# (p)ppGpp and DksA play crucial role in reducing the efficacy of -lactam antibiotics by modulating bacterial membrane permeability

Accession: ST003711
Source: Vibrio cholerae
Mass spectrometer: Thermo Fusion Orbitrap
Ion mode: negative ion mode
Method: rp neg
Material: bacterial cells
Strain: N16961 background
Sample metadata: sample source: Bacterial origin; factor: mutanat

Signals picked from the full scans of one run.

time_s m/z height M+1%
131 235.919 3.6e4 -
131 355.945 3.5e4 -
131 273.002 3.0e4 -
131 204.993 2.9e4 -
131 206.915 2.7e4 -
131 278.932 2.6e4 -
131 342.006 2.4e4 -
131 245.878 2.3e4 -
131 275.866 2.3e4 -
131 290.966 2.2e4 -
131 310.947 2.2e4 -
131 323.934 2.1e4 -
131 372.935 2.0e4 -
131 199.942 1.9e4 -
131 345.916 1.8e4 -
131 285.962 1.8e4 -
131 318.999 1.7e4 -
131 239.889 1.5e4 -
131 272.993 1.5e4 -
131 268.903 1.4e4 -
131 214.996 1.3e4 -
131 233.934 1.2e4 -
131 312.948 1.2e4 -
131 363.988 1.1e4 -
131 265.919 1.1e4 -
131 180.015 1.1e4 -
131 208.912 9.9e3 -
131 117.356 9.7e3 -
131 116.683 9.7e3 -
131 351.951 9.2e3 -
131 237.916 8.6e3 -
131 376.974 8.4e3 -
131 208.916 7.6e3 -
131 246.977 7.4e3 -
131 430.894 6.6e3 -
131 267.898 5.9e3 -
131 507.907 5.8e3 -
131 215.947 5.3e3 -
131 242.892 4.8e3 -
131 177.040 4.8e3 -
131 404.885 4.7e3 -
131 308.957 4.3e3 -
131 252.982 4.1e3 -
132 251.913 3.4e4 -
132 117.004 3.4e4 -
132 232.988 3.2e4 -
132 218.945 2.1e4 -
132 253.910 1.7e4 -
132 314.987 1.7e4 -
132 236.978 1.6e4 -
132 294.975 1.5e4 -
132 534.926 1.3e4 -
132 423.932 1.1e4 -
132 220.940 1.1e4 -
132 217.952 8.5e3 -
132 347.913 7.1e3 -
132 303.893 6.7e3 -
132 117.033 6.1e3 -
132 378.935 6.0e3 -
132 374.875 5.6e3 -
132 222.963 5.4e3 -
132 269.911 3.9e3 -
132 295.922 3.4e3 -
134 329.929 2.8e4 -
134 236.969 1.9e4 -
134 196.960 1.5e4 -
134 268.959 1.3e4 -
134 151.026 1.1e4 -
134 379.912 9.9e3 -
134 397.917 9.6e3 -
134 328.915 7.8e3 -
134 346.920 7.5e3 -
134 325.089 7.1e3 -
134 491.920 6.4e3 -
134 325.935 5.1e3 -
134 198.957 4.2e3 -
136 72.993 1.9e4 -
136 274.976 1.8e4 -
136 389.079 1.6e4 -
136 284.838 1.0e4 -
136 144.030 7.0e3 -
136 204.034 6.6e3 -
136 188.861 3.3e3 -
136 164.895 2.7e3 -
138 346.056 3.1e4 -
138 245.895 1.9e4 -
138 147.030 1.1e4 -
138 191.855 1.0e4 -
138 308.099 8.3e3 -
138 136.910 7.3e3 -
138 289.886 6.9e3 -
138 320.093 6.8e3 -
138 91.235 5.6e3 -
138 186.898 5.3e3 -
138 90.774 3.1e3 -
139 192.929 3.2e4 -
139 209.834 3.0e4 -
139 146.923 2.9e4 -
139 352.854 2.8e4 -
139 163.941 2.2e4 -
139 353.896 1.5e4 -
139 161.850 1.4e4 -
139 148.919 1.2e4 -
139 88.988 1.2e4 -
139 232.859 1.2e4 -
139 90.995 1.0e4 -
139 136.863 9.9e3 -
139 218.067 9.8e3 -
139 260.916 9.2e3 -
139 189.871 8.7e3 -
139 98.956 8.2e3 -
139 342.096 7.7e3 -
139 328.904 7.7e3 -
139 134.988 6.4e3 -
139 157.863 6.0e3 -
139 179.842 5.9e3 -
139 182.897 5.3e3 -
139 106.944 4.7e3 -
139 324.881 4.6e3 -
139 342.825 3.9e3 -
139 165.844 3.7e3 -
141 125.873 2.7e4 -
141 135.902 2.0e4 -
141 227.894 1.8e4 -
141 224.921 1.8e4 -
141 127.870 1.6e4 -
141 207.919 1.5e4 -
141 164.957 1.3e4 -
141 424.818 8.5e3 -
141 209.935 5.1e3 -
141 141.056 5.1e3 -
141 136.894 4.7e3 -
141 295.906 4.6e3 -
141 268.848 3.6e3 -
141 182.955 3.4e3 -
141 191.931 3.2e3 -
143 187.874 1.4e4 -
143 256.893 1.1e4 -
143 226.909 1.0e4 -
143 323.900 9.4e3 -
143 392.977 8.3e3 -
143 129.936 8.0e3 -
143 365.884 7.1e3 -
143 154.928 4.5e3 -
143 199.887 3.8e3 -
143 294.954 3.6e3 -
143 410.813 3.2e3 -
143 283.903 3.2e3 -
143 181.938 3.1e3 -
143 209.004 2.7e3 -
145 324.989 1.5e4 -
145 231.871 1.3e4 -
145 316.042 1.3e4 -
145 370.995 1.0e4 -
145 210.950 9.7e3 -
145 238.025 9.6e3 -
145 265.044 5.6e3 -
145 427.939 5.3e3 -
145 152.035 5.0e3 -
145 262.912 3.8e3 -
145 390.993 3.4e3 -
146 377.956 1.9e4 -
146 455.972 1.5e4 -
146 173.926 1.0e4 -
146 333.032 7.9e3 -
146 379.953 7.3e3 -
146 477.954 6.1e3 -
146 201.113 4.0e3 -
146 214.893 3.9e3 -
146 257.919 2.8e3 -
146 125.024 2.7e3 -
148 275.010 3.3e4 -
148 369.924 2.2e4 -
148 403.904 1.9e4 -
148 341.039 1.5e4 -
148 359.032 1.3e4 -
148 244.060 1.2e4 -
148 319.078 1.0e4 -
148 437.967 1.0e4 -
148 301.021 9.5e3 -
148 110.025 8.4e3 -
148 307.055 7.7e3 -
148 341.030 7.2e3 -
148 331.037 6.9e3 -
148 124.040 5.5e3 -
148 383.990 5.4e3 -
148 325.997 4.7e3 -
148 163.040 4.4e3 -
148 409.014 4.1e3 -
148 282.880 3.8e3 -
148 357.043 3.7e3 -
148 395.011 3.2e3 -
150 379.037 3.6e4 11
150 357.055 2.7e4 -
150 405.901 2.3e4 -
150 228.960 2.2e4 -
150 360.998 1.4e4 -
150 342.987 1.1e4 -
150 369.008 9.5e3 -
150 404.975 8.3e3 -
150 407.898 6.9e3 -
150 327.024 6.6e3 -
150 229.035 6.2e3 -
150 146.934 4.8e3 -
150 445.944 4.0e3 -
150 130.944 3.8e3 -
150 135.031 3.2e3 -
150 195.855 3.1e3 -
152 328.040 8.9e3 -
152 344.988 5.8e3 -
152 140.035 5.6e3 -
152 155.010 4.0e3 -
152 171.006 3.7e3 -
152 94.995 3.4e3 -
152 269.212 3.4e3 -
154 127.040 3.6e4 -
154 197.902 2.5e4 -
154 533.174 1.1e4 -
154 309.857 8.8e3 -
154 207.976 6.3e3 -
154 190.018 6.2e3 -
154 350.858 4.2e3 -
154 220.845 4.1e3 -
154 153.900 4.1e3 -
154 222.842 3.5e3 -
154 174.002 2.8e3 -
154 325.906 2.8e3 -
155 171.030 2.4e4 -
155 237.908 6.4e3 -
155 91.235 6.1e3 -
155 250.921 4.3e3 -
155 392.868 3.7e3 -
155 170.944 3.7e3 -
155 320.887 3.6e3 -
157 229.874 2.7e4 -
157 336.060 1.4e4 -
157 219.863 8.7e3 -
157 223.963 7.2e3 -
157 169.834 6.3e3 -
157 488.829 5.5e3 -
157 155.866 4.3e3 -
157 269.907 3.5e3 -
157 186.934 3.4e3 -
157 124.894 3.3e3 -
159 257.914 2.5e4 -
159 275.880 2.1e4 -
159 203.937 9.9e3 -
159 164.947 8.7e3 -
159 193.012 7.4e3 -
159 137.899 6.3e3 -
159 76.012 5.8e3 -
159 324.943 5.3e3 -
159 361.872 4.7e3 -
159 375.844 4.2e3 -
159 350.929 3.8e3 -
159 365.849 3.8e3 -
159 156.895 3.7e3 -
159 90.952 3.1e3 -
159 679.099 3.0e3 -
159 104.928 2.8e3 -
159 556.816 2.1e3 -
161 177.845 4.8e3 -
161 263.956 4.3e3 -
161 232.945 4.2e3 -
161 359.871 3.9e3 -
161 164.035 3.1e3 -
162 321.015 2.5e4 -
162 389.003 1.8e4 -
162 278.018 1.4e4 -
162 217.119 1.0e4 -
162 370.998 9.8e3 -
162 324.992 8.3e3 -
162 184.916 8.2e3 -
162 168.949 5.8e3 -
162 261.028 4.7e3 -
162 387.115 3.8e3 -
162 233.936 2.6e3 -
164 276.018 2.3e4 -
164 104.954 2.2e4 -
164 342.997 1.5e4 -
164 140.986 1.2e4 -
164 292.000 9.2e3 -
164 456.990 7.2e3 -
164 130.087 6.3e3 -
164 344.005 5.9e3 -
164 229.083 5.8e3 -
164 137.035 4.7e3 -
164 265.989 4.3e3 -
164 357.873 3.7e3 -
164 154.928 3.3e3 -
164 428.037 3.1e3 -
164 74.025 3.0e3 -
164 360.971 2.8e3 -
164 139.015 2.5e3 -
166 236.927 1.2e4 -
166 142.996 1.1e4 -
166 141.019 4.4e3 -
166 162.940 3.0e3 -
168 90.993 1.4e4 -
168 133.014 4.7e3 -
168 233.947 3.9e3 -
168 181.947 3.8e3 -
168 183.913 3.4e3 -
168 226.995 3.2e3 -
169 200.056 1.9e4 -
169 208.935 8.6e3 -
169 223.840 8.3e3 -
169 297.086 7.8e3 -
169 172.868 6.9e3 -
169 103.003 5.7e3 -
169 196.944 5.7e3 -
169 360.072 4.7e3 -
169 118.932 4.4e3 -
169 613.152 4.4e3 -
169 288.073 4.2e3 -
169 296.948 3.9e3 -
169 199.098 3.8e3 -
171 174.023 1.2e4 -
171 242.011 8.7e3 -
171 239.067 7.3e3 -
171 347.047 6.8e3 -
171 240.903 5.9e3 -
171 91.235 5.5e3 -
171 219.931 5.0e3 -
171 259.001 4.4e3 -
171 115.015 3.9e3 -
171 297.862 3.8e3 -
171 155.035 3.3e3 -
171 369.844 3.3e3 -
171 151.040 2.8e3 -
173 321.050 3.4e4 -
173 91.014 1.4e4 -
173 279.060 1.3e4 -
173 269.845 7.5e3 -
173 90.773 5.3e3 -
173 284.838 5.1e3 -
173 511.793 5.0e3 -
173 334.880 4.5e3 -
173 160.893 4.4e3 -
173 266.851 4.1e3 -
173 95.025 2.9e3 -
173 247.885 2.7e3 -
175 245.895 1.7e4 -
175 180.900 1.5e4 -
175 454.054 8.4e3 -
175 396.891 5.4e3 -
175 342.056 5.2e3 -
175 307.896 4.3e3 -
175 277.973 4.0e3 -
175 387.876 4.0e3 -
175 213.883 4.0e3 -
175 193.816 3.8e3 -
175 257.955 3.7e3 -
175 129.867 3.5e3 -
177 82.972 3.5e4 -
177 201.038 2.8e4 -
177 325.066 7.9e3 -
177 191.009 6.1e3 -
177 182.900 5.3e3 -
177 179.981 4.5e3 -
177 170.944 4.5e3 -
177 148.939 4.5e3 -
177 174.887 4.4e3 -
177 319.828 3.3e3 -
177 212.885 3.2e3 -
177 124.894 2.9e3 -
177 213.113 2.7e3 -
177 385.874 2.1e3 -
178 218.028 1.7e4 -
178 91.014 1.5e4 -
178 103.040 1.3e4 -
178 162.982 9.3e3 -
178 136.892 4.9e3 -
178 205.035 4.9e3 -
178 121.904 4.3e3 -
178 433.837 3.5e3 -
180 261.892 1.5e4 -
180 263.890 1.2e4 -
180 297.901 5.3e3 -
180 161.876 3.9e3 -
180 253.955 3.6e3 -
180 264.935 3.2e3 -
182 215.887 1.5e4 -
182 252.997 1.2e4 -
182 420.841 1.1e4 -
182 253.861 1.0e4 -
182 251.864 9.7e3 -
182 217.884 8.3e3 -
182 281.950 8.2e3 -
182 416.847 8.1e3 -
182 313.872 7.4e3 -
182 235.945 7.3e3 -
182 271.921 7.0e3 -
182 311.875 5.9e3 -
182 225.916 4.7e3 -
182 393.850 4.6e3 -
182 301.918 4.1e3 -
182 192.959 3.7e3 -
182 257.919 3.1e3 -
182 304.870 3.0e3 -
